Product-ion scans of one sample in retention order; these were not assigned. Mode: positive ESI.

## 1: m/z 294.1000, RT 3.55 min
{pic 132.0795 / 17, pic 133.0823 / 8, pic 160.0712 / 100, pic 161.0692 / 67, pic 247.1442 / 7, pic 248.1368 / 12}

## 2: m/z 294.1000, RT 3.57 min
{pic 132.0931 / 18, pic 133.1150 / 10, pic 160.0954 / 100, pic 161.0692 / 71, pic 247.1431 / 7, pic 248.1365 / 11}

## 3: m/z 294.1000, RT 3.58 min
{pic 132.1210 / 17, pic 133.1546 / 7, pic 160.0753 / 100, pic 161.0995 / 51, pic 247.1738 / 6, pic 248.1617 / 7}

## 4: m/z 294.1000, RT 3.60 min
{pic 132.1107 / 18, pic 133.1091 / 8, pic 160.0811 / 100, pic 161.0686 / 68, pic 247.1443 / 6, pic 248.1338 / 12}

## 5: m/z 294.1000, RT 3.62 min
{pic 132.1055 / 18, pic 133.1133 / 8, pic 160.0752 / 100, pic 161.0588 / 68, pic 247.1576 / 7, pic 248.1558 / 10}

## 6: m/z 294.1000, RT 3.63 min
{pic 132.1059 / 18, pic 133.1058 / 8, pic 160.1036 / 100, pic 161.0667 / 56, pic 247.1921 / 9, pic 248.1454 / 9}

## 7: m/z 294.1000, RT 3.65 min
{pic 132.1349 / 17, pic 133.1173 / 9, pic 160.1082 / 100, pic 161.1019 / 73, pic 247.1710 / 7, pic 248.1971 / 11}

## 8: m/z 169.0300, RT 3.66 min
{pic 95.1333 / 2, pic 98.1147 / 1, pic 99.0771 / 1, pic 109.1343 / 2, pic 123.1544 / 4, pic 125.0839 / 3, pic 126.0784 / 8, pic 127.1166 / 3, pic 133.0417 / 2, pic 137.1078 / 1, pic 141.0468 / 100, pic 142.0721 / 3, pic 151.1180 / 10, pic 152.0537 / 37}

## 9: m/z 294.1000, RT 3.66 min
{pic 132.1384 / 19, pic 133.1499 / 10, pic 160.0927 / 100, pic 161.0822 / 75, pic 247.1663 / 6, pic 248.2056 / 12}

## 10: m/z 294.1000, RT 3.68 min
{pic 132.0786 / 17, pic 133.0873 / 8, pic 160.0388 / 100, pic 161.0575 / 53, pic 247.0919 / 7, pic 248.0930 / 8}

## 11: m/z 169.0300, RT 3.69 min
{pic 123.1478 / 4, pic 125.1029 / 4, pic 126.0347 / 9, pic 127.1010 / 4, pic 137.0521 / 3, pic 141.0608 / 100, pic 142.0944 / 2, pic 151.0916 / 11, pic 152.0118 / 33}

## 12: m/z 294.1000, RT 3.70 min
{pic 132.0724 / 18, pic 133.0976 / 9, pic 160.0623 / 100, pic 161.0430 / 69, pic 247.1281 / 6, pic 248.1216 / 11}

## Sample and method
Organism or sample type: Homo sapiens
Instrument: LTQ Orbitrap Velos (Thermo Scientific)
Material: maternal plasma
Dataset: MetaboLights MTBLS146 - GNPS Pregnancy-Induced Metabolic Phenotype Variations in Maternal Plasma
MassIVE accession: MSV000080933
